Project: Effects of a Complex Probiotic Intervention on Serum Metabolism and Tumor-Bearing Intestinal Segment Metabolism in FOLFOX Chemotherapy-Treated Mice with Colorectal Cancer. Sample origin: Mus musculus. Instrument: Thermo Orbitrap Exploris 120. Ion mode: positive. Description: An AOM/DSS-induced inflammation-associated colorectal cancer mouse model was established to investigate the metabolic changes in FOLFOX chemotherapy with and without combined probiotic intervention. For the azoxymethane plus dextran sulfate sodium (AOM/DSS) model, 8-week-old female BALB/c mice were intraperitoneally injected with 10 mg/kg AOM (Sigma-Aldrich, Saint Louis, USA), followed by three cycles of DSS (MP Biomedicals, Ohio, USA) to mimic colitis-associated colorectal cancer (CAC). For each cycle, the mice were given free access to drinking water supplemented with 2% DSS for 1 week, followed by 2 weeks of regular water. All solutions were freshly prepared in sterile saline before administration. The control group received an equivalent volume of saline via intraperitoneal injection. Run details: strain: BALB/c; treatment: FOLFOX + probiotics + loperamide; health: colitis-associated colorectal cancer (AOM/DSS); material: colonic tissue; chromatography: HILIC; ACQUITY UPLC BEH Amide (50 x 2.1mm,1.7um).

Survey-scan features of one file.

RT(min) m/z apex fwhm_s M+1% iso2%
0.30 289.141 1.8e6 3 - -
0.30 211.169 1.8e6 3 - -
0.30 368.262 1.7e6 3 - -
0.30 193.158 1.7e6 2 - -
0.30 175.148 1.6e6 2 - -
0.30 773.531 1.4e6 3 - -
0.30 159.055 1.4e6 2 - -
0.30 412.326 1.2e6 3 - -
0.30 570.457 1.2e6 4 - -
0.30 226.180 6.9e5 5 - -
0.32 325.248 2.7e6 2 - -
0.32 302.207 2.3e6 2 - -
0.32 83.060 2.2e6 27 - -
0.32 275.125 1.8e6 4 - -
0.32 261.069 1.8e6 2 - -
0.32 342.248 1.7e6 7 - -
0.32 255.065 1.6e6 2 - -
0.32 254.196 1.5e6 3 - -
0.32 193.143 1.3e6 5 - -
0.32 188.058 1.2e6 2 - -
0.32 235.090 1.2e6 2 - -
0.32 319.151 1.1e6 5 - -
0.32 162.055 9.0e5 2 - -
0.32 295.165 8.7e5 3 - -
0.32 229.043 8.5e5 2 - -
0.32 190.050 7.6e5 4 - -
0.32 205.143 3.1e5 6 - -
0.33 886.631 2.0e6 3 - -
0.33 165.051 1.4e6 4 - -
0.33 181.028 8.9e5 3 - -
0.33 140.002 8.4e5 3 - -
0.33 814.569 7.7e5 3 - -
0.33 840.584 6.1e5 2 - -
0.34 822.637 2.7e6 3 44 -
0.34 856.583 2.7e6 3 45 -
0.34 854.568 2.6e6 3 65 -
0.34 86.952 1.5e6 2 - -
0.34 92.734 1.4e6 3 - -
0.34 865.651 1.2e6 3 77 -
0.34 872.554 9.2e5 3 54 -
0.34 780.589 7.2e5 10 50 -
0.34 92.845 6.5e5 3 - -
0.34 870.539 4.1e5 3 - -
0.34 825.658 3.0e5 5 - -
0.34 93.069 2.5e5 6 - -
0.35 90.179 2.7e6 7 - -
0.35 89.843 2.3e6 7 - -
0.35 776.556 2.1e6 9 49 -
0.35 89.619 1.7e6 3 - -
0.35 828.551 1.4e6 4 52 -
0.35 846.539 1.2e6 4 57 -
0.35 89.955 1.1e6 8 - -
0.35 237.087 1.1e6 3 - -
0.35 88.290 1.0e6 3 - -
0.35 824.612 9.6e5 4 45 -
0.35 778.575 9.3e5 9 52 -
0.35 798.636 8.5e5 6 35 -
0.35 85.175 7.9e5 3 - -
0.35 92.510 7.6e5 3 - -
0.35 764.557 7.1e5 7 61 -
0.35 821.585 6.1e5 3 - -
0.35 92.958 5.0e5 3 - -
0.35 90.290 5.0e5 3 - -
0.35 88.066 4.9e5 3 - -
0.35 789.559 4.8e5 3 - -
0.35 88.401 4.7e5 3 - -
0.35 823.599 4.2e5 3 - -
0.35 85.287 3.9e5 3 - -
0.35 92.621 3.9e5 3 - -
0.35 187.050 3.1e5 5 - -
0.35 87.842 2.7e5 4 - -
0.35 843.664 2.2e5 3 - -
0.36 87.064 1.6e6 4 - -
0.36 772.526 8.4e5 7 - -
0.36 89.731 8.3e5 7 - -
0.36 844.525 7.4e5 6 60 -
0.36 762.542 2.5e5 3 - -
0.36 85.511 2.1e5 7 - -
0.37 221.095 2.0e6 6 - -
0.37 282.199 7.0e5 6 - -
0.37 201.109 5.3e5 5 - -
0.38 261.109 1.1e6 5 - -
0.38 179.127 9.4e5 6 - -
0.38 114.091 6.8e5 5 - -
0.38 140.037 3.3e5 3 - -
0.38 196.154 2.4e5 5 - -
0.39 325.248 2.5e6 3 - -
0.39 284.206 1.9e6 3 14 -
0.39 189.148 1.8e6 3 - -
0.39 243.170 1.5e6 3 - -
0.39 171.138 1.1e6 3 - -
0.39 289.162 8.7e5 8 - -
0.39 205.060 7.8e5 5 - -
0.39 305.136 6.9e5 3 - -
0.39 187.144 4.9e5 5 - -
0.39 314.217 4.0e5 5 - -
0.39 288.191 2.4e5 3 - -
0.39 148.039 2.2e5 6 - -
0.40 231.120 2.0e6 3 - -
0.40 445.232 1.6e6 3 - -
